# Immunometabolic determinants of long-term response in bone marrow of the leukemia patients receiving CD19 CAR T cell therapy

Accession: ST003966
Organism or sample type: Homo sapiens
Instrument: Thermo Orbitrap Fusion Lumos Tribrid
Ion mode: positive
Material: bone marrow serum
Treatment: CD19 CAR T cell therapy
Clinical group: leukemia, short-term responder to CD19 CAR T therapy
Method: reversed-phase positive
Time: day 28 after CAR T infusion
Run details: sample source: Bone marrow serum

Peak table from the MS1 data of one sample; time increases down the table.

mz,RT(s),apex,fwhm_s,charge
128.0192,294,7.1e5,7,-
140.9820,294,2.4e6,13,-
113.9637,295,1.9e6,44,-
125.9862,295,1.6e6,6,1
137.9869,296,3.3e6,46,-
138.9861,296,2.9e6,37,-
130.0079,296,1.3e6,4,-
128.9507,296,1.1e6,76,-
126.1364,297,1.1e6,18,-
125.9862,300,1.6e6,6,-
130.0079,300,1.4e6,4,-
140.9820,302,2.5e6,4,-
123.0804,302,9.3e5,9,1
130.9664,303,8.3e5,5,-
141.9783,304,4.0e6,231,-
137.9870,304,3.3e6,51,-
138.9861,304,3.0e6,17,-
141.9586,304,2.6e6,18,-
140.9820,304,2.5e6,7,1
217.9596,304,1.5e6,231,-
130.0079,304,1.4e6,3,-
194.1176,304,1.0e6,14,-
532.8577,306,3.7e6,2,-
532.6571,306,2.5e6,2,-
533.0581,306,2.3e6,2,-
533.2589,306,1.5e6,2,-
130.0079,306,1.4e6,5,1
120.0236,307,7.1e5,3,-
170.0448,308,1.6e6,4,1
151.0614,309,1.8e6,3,-
485.2217,310,8.1e5,3,-
459.8034,311,2.4e6,2,-
459.6029,311,2.2e6,2,-
460.0038,311,2.0e6,2,-
574.5022,311,1.4e6,2,-
130.0079,311,1.3e6,2,-
574.2514,311,1.2e6,2,2
295.1291,311,1.0e6,4,-
460.2042,311,7.0e5,3,-
167.9770,311,4.6e6,267,-
181.9928,311,7.8e5,129,-
216.0689,312,7.7e5,4,-
477.8956,313,4.0e6,2,-
573.2731,313,3.8e6,2,-
573.4736,313,2.7e6,2,-
477.7283,313,2.7e6,2,3
573.0726,313,2.4e6,2,-
573.6740,313,1.8e6,3,-
499.2446,313,1.6e6,2,3
478.2297,313,1.5e6,2,-
499.0776,313,1.3e6,2,3
598.8922,313,1.2e6,2,-
599.0929,313,1.2e6,2,-
122.0964,313,1.1e6,6,-
573.8744,313,1.1e6,2,-
453.1618,313,8.9e5,2,-
598.6917,313,7.5e5,2,-
120.0235,313,7.4e5,5,-
716.5897,313,7.3e5,2,-
140.9820,314,2.3e6,10,-
130.0079,314,1.4e6,5,-
256.0750,315,1.1e6,4,1
169.0971,315,9.4e5,3,-
120.0236,315,7.1e5,4,-
311.1240,318,1.1e6,3,1
126.1364,318,1.1e6,7,-
303.0714,319,8.3e5,3,1
113.9636,321,2.1e6,7,-
130.0079,321,1.4e6,6,-
120.0236,321,7.0e5,4,-
122.0964,323,5.6e6,7,1
258.0907,323,1.4e6,3,-
540.9271,323,1.4e6,2,3
649.1118,323,8.5e5,2,-
540.7601,323,7.6e5,2,3
113.9637,323,2.2e6,20,1
153.9978,323,1.6e6,94,-
535.4413,323,1.5e6,2,-
535.6414,323,1.3e6,2,-
535.2408,323,1.2e6,3,-
446.3691,323,8.6e5,2,3
158.0029,324,3.0e6,222,-
130.0079,324,1.4e6,4,-
130.9664,324,7.7e5,6,-
254.0594,325,7.3e5,3,-
126.1364,326,9.9e5,7,-
247.1290,326,9.3e5,3,-
232.1545,326,7.6e5,3,-
130.9664,327,7.6e5,8,-
120.0236,327,7.4e5,9,-
130.0079,329,1.3e6,7,-
122.0964,330,1.6e6,2,-
125.9862,330,1.6e6,45,1
126.1364,330,9.3e5,5,-
379.7116,330,2.1e6,2,2
149.9665,331,1.2e6,98,-
122.0964,332,1.1e6,12,-
144.1019,332,1.0e6,3,-
126.0913,332,8.9e5,5,-
227.1028,332,7.9e5,3,-
126.1364,333,9.3e5,3,-
279.0203,334,8.1e5,2,-
312.1306,334,7.4e5,2,-
141.9586,336,1.1e6,6,-
243.1830,336,7.5e5,2,-
130.9663,336,6.9e5,3,-
130.0079,337,1.3e6,3,-
173.1285,337,1.0e6,3,-
506.7201,337,7.2e5,3,2
302.1965,338,4.0e6,2,1
143.0395,338,9.5e5,28,-
146.1175,338,8.5e5,3,-
453.1619,338,2.4e6,2,1
126.1364,338,1.1e6,10,-
130.0079,339,1.3e6,5,-
280.1292,339,6.9e5,2,-
464.2126,342,2.2e6,2,3
240.1807,342,1.1e6,13,1
141.9586,342,9.3e5,9,-
120.0235,342,6.9e5,9,-
243.1830,343,4.4e6,2,2
195.1227,343,3.6e6,17,1
217.1047,343,2.4e6,13,1
485.3585,343,1.6e6,2,1
157.0835,343,1.5e6,3,1
128.9507,343,1.3e6,84,-
199.0081,344,1.5e6,3,-
305.0868,344,1.6e6,3,1
132.0802,344,7.1e5,2,-
126.1363,345,9.2e5,3,-
117.0571,345,2.2e6,2,-
944.3576,346,5.7e6,2,1
130.0650,346,5.2e6,2,1
143.0728,346,4.8e6,2,1
409.1868,346,3.7e6,2,1
142.0650,346,2.8e6,2,1
160.0755,346,2.5e6,2,1
115.0541,346,2.3e6,2,-
189.0684,346,1.7e6,2,-
227.0791,346,1.6e6,2,1
206.0942,346,1.5e6,2,-
1148.4455,346,1.2e6,2,-
491.6563,346,1.2e6,2,2
657.1930,346,1.0e6,2,-
503.6467,346,9.7e5,3,2
966.3398,346,7.7e5,3,1
471.1139,346,7.2e5,2,-
472.6828,346,1.6e6,3,2
221.1698,346,1.2e6,2,-
157.0759,346,7.1e5,3,-
178.2875,346,7.0e5,2,-
593.2996,346,7.0e5,3,-
593.5509,347,7.6e5,2,-
346.2222,347,7.5e5,2,-
126.0913,348,2.4e6,3,-
126.1364,349,8.0e5,2,-
190.9931,349,5.7e6,124,-
130.0079,350,1.3e6,6,-
141.9586,350,9.0e5,6,-
281.1132,351,2.2e6,3,1
124.0505,351,8.1e5,2,-
182.0691,351,7.3e5,3,-
186.0584,351,7.3e5,3,-
195.1128,352,2.0e6,2,-
138.9860,353,1.7e6,3,-
143.0395,355,1.1e6,7,-
532.2324,355,1.5e6,3,2
261.1445,355,8.8e5,2,-
239.1491,356,2.7e6,5,1
113.9637,356,2.1e6,19,-
151.0390,356,1.7e6,2,-
140.9820,356,1.3e6,8,-
130.0079,356,1.3e6,8,-
261.1309,356,1.3e6,5,1
208.1162,356,1.0e6,3,-
284.2069,356,8.7e5,5,1
293.1912,356,8.2e5,2,2
467.1771,357,2.8e6,2,1
607.8043,357,9.1e5,2,2
126.1364,357,8.8e5,10,1
141.9586,357,8.8e5,5,-
577.7148,357,7.9e5,2,-
577.5143,358,7.2e5,2,-
158.1176,359,6.9e5,3,-
378.2080,360,1.8e6,5,2
472.4750,360,1.4e6,2,2
472.7256,360,1.3e6,2,-
629.6310,360,1.3e6,2,3
143.0396,360,1.3e6,9,-
524.1986,360,1.1e6,2,1
145.0352,360,8.8e5,20,-
141.9586,360,8.1e5,6,-
827.9221,361,4.9e6,2,3
709.7914,361,4.6e6,3,1
710.2211,361,4.6e6,3,-
710.3644,361,2.9e6,3,-
709.6485,361,2.0e6,3,1
827.7552,361,2.0e6,2,1
125.9862,361,1.5e6,15,-
993.5046,361,1.5e6,2,-
